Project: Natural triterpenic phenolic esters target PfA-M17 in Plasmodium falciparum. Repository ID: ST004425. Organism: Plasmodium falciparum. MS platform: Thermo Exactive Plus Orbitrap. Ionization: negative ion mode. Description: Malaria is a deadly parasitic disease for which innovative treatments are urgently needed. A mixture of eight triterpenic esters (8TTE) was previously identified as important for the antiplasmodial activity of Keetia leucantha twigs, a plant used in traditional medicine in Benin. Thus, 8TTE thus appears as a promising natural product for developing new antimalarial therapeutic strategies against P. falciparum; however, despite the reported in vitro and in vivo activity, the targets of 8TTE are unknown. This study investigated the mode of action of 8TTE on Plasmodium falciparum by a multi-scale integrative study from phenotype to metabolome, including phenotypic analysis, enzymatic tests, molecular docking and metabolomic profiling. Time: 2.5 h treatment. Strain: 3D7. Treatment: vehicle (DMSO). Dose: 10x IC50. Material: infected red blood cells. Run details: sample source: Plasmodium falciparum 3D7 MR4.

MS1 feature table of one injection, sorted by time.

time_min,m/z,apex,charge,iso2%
1.42,561.175,6.8e5,1,8
1.42,101.024,6.1e5,-,-
1.42,313.127,6.0e5,1,-
1.43,130.062,1.2e6,-,-
1.43,286.080,5.0e5,-,-
1.44,323.077,2.5e6,-,-
1.44,119.035,1.4e6,-,-
1.44,272.090,8.1e5,-,-
1.44,297.121,8.0e5,-,-
1.45,425.145,9.5e5,-,-
1.45,387.143,6.3e5,1,-
1.46,215.032,5.1e5,1,38
1.47,281.030,1.0e6,-,-
1.47,244.083,5.1e5,-,-
1.48,298.113,1.7e6,-,-
1.49,294.119,1.4e6,1,-
1.50,400.091,6.1e5,-,-
1.51,154.062,8.1e5,-,-
1.52,116.928,4.5e5,-,-
1.54,196.058,5.7e5,-,-
1.57,87.045,4.7e6,-,-
1.59,324.082,1.4e6,1,2
1.59,187.108,4.5e5,1,-
1.60,222.014,1.9e6,-,-
1.60,304.017,4.4e5,-,-
1.64,87.045,4.8e6,-,-
1.65,296.134,2.0e6,1,2
1.66,299.137,2.2e6,1,-
1.66,376.151,7.7e5,1,4
1.66,279.072,6.7e5,-,-
1.67,255.132,3.2e6,1,1
1.67,117.075,1.7e6,1,-
1.68,280.077,1.2e6,1,-
1.68,214.048,5.5e5,-,-
1.70,211.001,1.4e6,1,2
1.71,393.070,4.3e5,1,-
1.72,271.022,1.0e6,-,-
1.74,267.132,5.0e5,1,-
1.75,87.045,4.8e6,-,-
1.76,129.075,1.4e6,1,-
1.76,210.074,3.6e6,1,1
1.76,497.185,8.6e5,1,-
1.76,168.066,4.5e5,-,-
1.77,292.077,6.3e5,1,-
1.85,168.066,1.8e6,-,-
1.87,173.092,1.2e6,1,1
1.87,116.928,9.0e5,-,-
1.90,87.045,4.6e6,-,-
1.92,387.025,4.3e5,1,-
1.93,223.019,4.2e6,1,-
1.94,168.066,3.0e6,1,-
1.94,156.990,2.1e6,-,-
1.94,305.022,1.5e6,1,2
1.94,201.025,5.5e5,-,-
1.96,87.045,4.7e6,-,-
1.97,148.043,1.3e6,-,-
2.05,312.049,1.0e6,1,5
2.05,319.076,9.7e5,1,9
2.05,246.020,4.3e5,1,4
2.10,87.045,4.5e6,-,-
2.12,116.928,1.2e6,-,-
2.12,174.956,6.2e5,-,-
2.13,149.046,7.1e5,-,-
2.15,87.045,4.8e6,-,-
2.17,409.098,1.3e6,-,-
2.17,174.956,6.0e5,-,-
2.21,87.045,4.4e6,-,-
2.24,217.119,7.2e5,1,-
2.25,132.012,4.5e5,1,-
2.27,253.086,3.2e6,1,5
2.27,335.089,5.4e5,1,5
2.29,116.928,1.3e6,-,-
2.37,87.045,4.7e6,-,-
2.41,87.045,4.5e6,-,-
2.43,500.235,5.3e5,1,4
2.44,87.045,4.8e6,-,-
2.45,130.087,9.0e5,-,-
2.49,131.090,1.6e6,-,-
2.52,294.093,1.1e6,1,-
2.52,226.074,7.5e5,-,-
2.53,116.928,1.4e6,-,-
2.54,365.166,6.2e5,1,-
2.56,261.181,1.7e6,1,-
2.56,436.239,7.4e5,1,-
2.57,226.074,9.3e5,1,5
2.57,299.137,4.9e5,1,7
2.58,228.064,6.2e5,1,8
2.66,333.048,1.0e6,1,1
2.66,174.956,8.1e5,-,-
2.67,87.045,4.6e6,-,-
2.67,96.969,4.5e5,-,-
2.67,201.025,4.5e5,-,-
2.67,305.022,4.4e5,-,-
2.69,87.045,4.3e6,-,-
2.73,174.956,8.3e5,-,-
2.74,150.041,9.1e5,1,-
2.75,180.066,3.1e6,-,-
2.76,436.239,5.2e5,1,-
2.78,261.181,2.7e6,1,1
2.80,203.067,1.7e6,1,-
2.81,333.142,2.3e6,1,-
2.81,311.160,2.1e6,1,-
2.84,383.121,2.8e6,1,2
2.84,361.139,2.0e6,1,3
2.84,150.041,4.7e5,-,-
2.85,276.053,5.9e5,1,4
2.87,262.069,2.3e6,1,1
2.87,116.928,1.6e6,-,-
2.90,87.045,4.2e6,-,-
2.91,131.090,2.1e6,-,-
2.92,135.031,1.6e6,-,-
2.92,201.124,1.2e6,1,-
2.95,87.045,4.5e6,-,-
2.96,116.928,1.5e6,-,-
2.98,92.025,4.4e5,-,-
2.99,174.956,5.9e5,-,-
3.00,253.086,2.6e6,1,4
3.01,136.034,1.2e6,1,-
3.01,293.051,8.3e5,1,-
3.01,233.077,5.8e5,1,-
3.02,87.045,4.4e6,-,-
3.02,217.033,2.3e6,1,-
3.03,299.036,4.5e5,1,-
3.03,96.969,4.4e5,-,-
3.05,246.072,6.5e5,1,-
3.07,146.045,1.8e6,-,-
3.07,155.001,6.1e5,-,-
3.08,217.002,1.4e6,1,1
3.08,223.019,1.1e6,1,-
3.08,156.990,8.5e5,-,-
3.09,219.061,1.4e6,1,2
3.09,201.025,5.2e5,1,15
3.11,134.047,9.8e5,1,-
3.12,87.045,4.3e6,-,-
3.14,128.035,2.7e6,-,-
3.14,250.030,7.4e5,1,-
3.14,174.956,6.2e5,-,-
3.14,375.151,5.1e5,1,-
3.15,87.045,4.1e6,-,-
3.15,160.935,5.2e5,-,-
3.16,228.048,2.8e6,1,1
3.16,135.031,1.9e6,-,-
3.16,168.027,1.3e6,1,-
3.16,102.056,8.0e5,-,-
3.17,116.928,1.7e6,-,-
3.17,337.062,9.2e5,1,3
3.19,146.058,5.3e5,-,-
3.20,130.087,5.6e5,-,-
3.23,484.115,5.3e5,1,-
3.25,228.048,1.2e6,-,-
3.25,331.054,7.0e5,1,11
3.25,244.022,5.9e5,-,-
3.26,87.045,4.3e6,-,-
3.26,102.056,2.0e6,-,-
3.26,145.794,4.3e5,-,-
3.30,146.094,9.6e5,-,-
3.30,146.059,5.0e5,-,-
3.32,102.056,2.4e6,1,-
3.32,146.058,1.2e6,-,-
3.32,145.997,1.1e6,-,-
3.32,141.017,9.3e5,-,-
3.32,146.093,5.3e5,-,-
3.34,146.033,1.3e6,-,-
3.34,146.059,1.1e6,-,-
3.34,129.038,1.1e6,1,-
3.34,145.794,6.9e5,-,-
3.35,87.045,4.6e6,-,-
3.36,102.056,3.3e6,-,-
3.36,245.970,7.3e5,-,-
3.37,129.038,1.3e6,1,-
3.37,244.022,6.3e5,-,-
3.38,119.035,4.6e5,-,-
3.41,87.045,4.8e6,1,-
3.41,373.208,1.4e6,1,-
3.41,146.094,1.3e6,1,-
3.41,145.998,9.2e5,1,-
3.43,102.056,2.9e6,-,-
3.47,228.048,1.1e6,1,-
3.47,145.997,7.3e5,1,-
3.49,102.056,1.5e6,-,-
3.49,146.094,6.3e5,-,-
3.50,116.928,1.3e6,-,-
3.50,174.956,5.8e5,-,-
3.51,243.098,4.5e6,1,1
3.51,146.058,5.6e5,-,-
3.53,141.017,2.6e6,-,-
3.54,228.048,1.8e6,1,-
3.55,398.117,1.2e6,-,-
3.56,174.956,5.3e5,-,-
3.57,87.045,4.1e6,-,-
3.62,141.017,3.9e6,-,-
3.63,228.048,2.1e6,-,-
3.63,168.027,9.1e5,1,-
3.63,311.085,4.4e5,1,-
3.64,237.087,8.1e5,-,-
3.67,132.030,9.7e5,-,-
3.67,130.087,4.7e5,-,-
3.67,250.030,4.6e5,1,-
3.68,217.002,1.3e6,1,-
3.68,237.087,1.3e6,1,-
